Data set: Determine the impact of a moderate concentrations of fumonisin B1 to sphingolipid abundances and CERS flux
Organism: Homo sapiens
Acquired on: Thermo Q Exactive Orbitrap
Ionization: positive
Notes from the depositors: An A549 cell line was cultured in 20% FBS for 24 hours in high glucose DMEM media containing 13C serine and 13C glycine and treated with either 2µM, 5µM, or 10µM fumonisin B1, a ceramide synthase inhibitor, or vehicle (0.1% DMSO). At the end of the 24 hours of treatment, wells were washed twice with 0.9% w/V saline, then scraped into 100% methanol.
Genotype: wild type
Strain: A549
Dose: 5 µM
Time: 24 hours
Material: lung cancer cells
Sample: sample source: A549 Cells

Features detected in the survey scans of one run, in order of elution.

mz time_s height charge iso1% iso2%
357.131 113 3.8e5 - - -
290.160 114 3.5e5 - - -
283.115 114 7.1e5 - - -
251.089 114 1.6e5 - - -
283.151 115 2.1e5 - - -
313.162 115 1.8e5 - - -
269.135 118 4.9e5 1 13 -
313.105 118 4.6e5 - - -
291.120 118 3.6e5 1 16 -
287.089 118 2.4e5 - - -
337.126 118 2.1e5 - - -
344.985 118 1.8e5 - - -
297.131 119 5.8e5 1 14 -
265.105 119 4.5e5 1 16 -
341.157 119 4.1e5 1 17 -
283.094 119 3.0e5 - - -
301.105 119 2.3e5 - - -
345.131 119 2.3e5 - - -
307.094 119 2.3e5 - - -
267.121 119 6.3e5 - - -
253.105 119 6.3e5 1 12 -
277.105 119 5.2e5 1 13 -
274.165 119 4.9e5 - - -
355.173 119 3.5e5 - - -
293.136 119 3.5e5 - - -
293.079 119 3.4e5 - - -
281.100 119 3.2e5 - - -
329.157 119 2.6e5 1 16 -
249.110 119 2.4e5 - - -
309.110 119 2.0e5 - - -
269.078 119 2.0e5 - - -
307.115 119 1.8e5 - - -
262.982 119 1.8e5 - - -
272.149 119 1.7e5 - - -
292.176 119 1.6e5 - - -
353.100 119 1.6e5 - - -
399.199 119 1.6e5 - - -
285.131 121 3.5e5 1 14 -
351.142 121 2.2e5 - - -
279.120 121 1.0e6 1 13 -
295.094 121 7.3e5 1 13 -
239.089 121 5.5e5 - - -
337.162 121 5.0e5 - - -
353.136 121 3.3e5 1 19 -
321.131 121 2.5e5 - - -
237.110 121 2.3e5 - - -
327.121 121 2.2e5 - - -
639.156 121 2.0e5 1 17 -
297.110 121 1.8e5 - - -
255.063 121 1.6e5 - - -
251.126 122 3.4e5 1 12 -
365.157 122 1.7e5 - - -
339.178 125 1.7e5 - - -
242.917 125 3.5e5 - - -
617.173 125 2.4e5 1 22 -
281.136 127 3.5e5 - - -
327.178 128 2.7e5 - - -
263.126 128 2.3e5 - - -
371.147 128 2.0e5 1 15 -
341.100 128 1.9e5 - - -
615.167 128 1.9e5 - - -
341.136 130 2.1e5 - - -
325.162 131 3.6e5 - - -
335.147 131 1.8e5 - - -
397.163 137 1.8e5 - - -
258.170 137 1.6e5 - - -
295.152 138 4.0e5 1 15 -
381.189 142 3.1e5 1 19 -
220.935 142 2.0e5 - - -
343.173 144 2.4e5 - - -
323.147 144 6.8e5 - - -
339.121 144 5.0e5 1 16 -
318.191 149 6.0e5 - - -
359.147 149 1.6e5 1 24 -
369.189 155 1.9e5 - - -
397.184 164 2.7e5 - - -
348.202 164 2.2e5 - - -
311.147 174 4.9e5 - - -
392.228 174 3.7e5 - - -
339.142 179 4.7e5 - - -
355.116 179 3.9e5 1 15 7
299.147 181 1.9e5 - - -
302.196 193 4.5e5 - - -
304.176 193 1.9e5 - - -
307.152 193 1.7e5 - - -
334.186 195 1.1e6 - - -
335.190 199 1.7e5 - - -
237.029 203 3.2e5 - - -
343.116 215 1.7e5 - - -
327.142 217 2.6e5 - - -
315.159 221 2.8e5 - - -
255.159 223 2.1e5 - - -
322.186 223 1.7e5 - - -
388.233 231 1.9e5 - - -
376.233 233 5.7e5 - - -
385.184 233 1.9e5 - - -
357.131 234 1.8e5 1 18 -
341.157 237 3.7e5 - - -
336.202 237 1.5e6 1 14 -
331.191 237 7.7e5 1 21 -
313.180 242 2.1e5 - - -
319.195 245 2.8e5 - - -
318.191 247 1.9e6 - - -
283.191 247 2.6e5 - - -
397.147 247 1.7e5 - - -
346.223 250 8.0e5 - - -
380.228 250 2.6e5 - - -
351.178 250 1.8e5 - - -
271.191 254 3.8e5 1 15 -
316.176 254 2.2e5 - - -
288.217 254 1.8e5 - - -
425.215 257 2.7e5 1 17 -
358.223 257 2.3e5 1 20 -
290.196 257 2.3e5 - - -
462.270 257 2.2e5 - - -
285.170 259 1.8e5 - - -
420.260 260 6.7e5 - - -
320.207 260 3.5e5 - - -
311.185 262 4.9e5 1 19 -
285.206 262 2.0e5 - - -
374.218 264 2.4e5 - - -
394.244 264 4.8e5 - - -
399.199 266 2.3e5 - - -
341.196 266 2.2e5 - - -
374.254 266 2.1e5 - - -
390.213 266 1.5e5 - - -
506.297 266 2.9e5 1 26 -
253.180 267 2.2e5 1 15 -
269.175 267 2.0e5 - - -
363.221 269 4.5e5 - - -
332.207 269 2.9e5 - - -
436.255 271 8.8e5 1 17 -
448.255 271 6.8e5 1 18 -
325.201 271 2.7e5 1 23 -
364.233 271 2.5e5 - - -
422.239 271 2.4e5 - - -
267.159 271 1.9e5 - - -
404.228 271 1.9e5 - - -
448.291 271 1.8e5 - - -
494.296 271 1.7e5 1 24 -
488.286 271 1.6e5 1 30 -
418.244 272 5.6e5 1 18 -
295.191 272 3.8e5 1 14 -
434.275 272 3.0e5 1 27 -
345.191 272 1.9e5 - - -
446.275 272 1.8e5 - - -
383.168 272 1.7e5 - - -
474.270 272 1.6e5 - - -
441.210 276 2.1e5 1 21 -
367.173 277 4.0e5 1 21 -
416.265 277 4.0e5 1 21 -
344.243 277 2.4e5 1 20 -
383.147 277 2.0e5 - - -
287.185 277 2.0e5 - - -
339.217 277 1.6e5 - - -
615.405 279 1.1e6 1 34 6
255.196 279 4.0e5 1 16 -
237.185 279 2.6e5 - - -
410.239 279 1.6e5 - - -
390.249 282 3.6e5 1 19 -
490.301 282 2.6e5 1 25 -
257.175 282 2.2e5 - - -
271.154 282 1.7e5 - - -
304.212 284 2.8e5 1 15 -
358.259 284 2.3e5 1 20 -
452.249 285 1.2e6 1 18 -
341.232 285 4.2e5 1 19 -
378.249 285 2.9e5 - - -
430.244 286 1.9e5 - - -
329.175 286 6.8e5 - - -
315.159 287 2.2e5 1 19 -
336.202 288 1.1e6 1 15 -
392.228 288 3.7e5 1 14 -
341.157 288 2.9e5 - - -
369.227 288 1.9e5 - - -
329.196 288 2.4e5 1 18 -
304.176 288 1.9e5 - - -
334.223 290 2.5e5 - - -
432.260 290 5.9e5 1 21 -
450.270 290 4.3e5 - - -
386.254 290 1.9e5 - - -
313.198 292 2.2e5 - - -
376.260 293 7.8e5 1 20 -
279.193 294 3.6e5 1 19 -
388.270 294 1.7e5 - - -
257.211 294 3.0e5 - - -
299.258 294 1.6e5 - - -
343.248 295 2.0e5 - - -
460.291 296 2.8e5 - - -
316.212 296 1.6e5 - - -
383.168 296 9.6e5 1 19 -
291.217 297 2.2e5 - - -
429.774 297 1.9e5 - - -
357.225 298 5.3e5 1 16 -
360.238 298 4.4e5 - - -
320.207 298 4.3e5 1 13 -
399.142 298 4.3e5 1 20 -
308.243 298 4.0e5 - - -
335.243 298 2.9e5 - - -
534.327 298 2.1e5 - - -
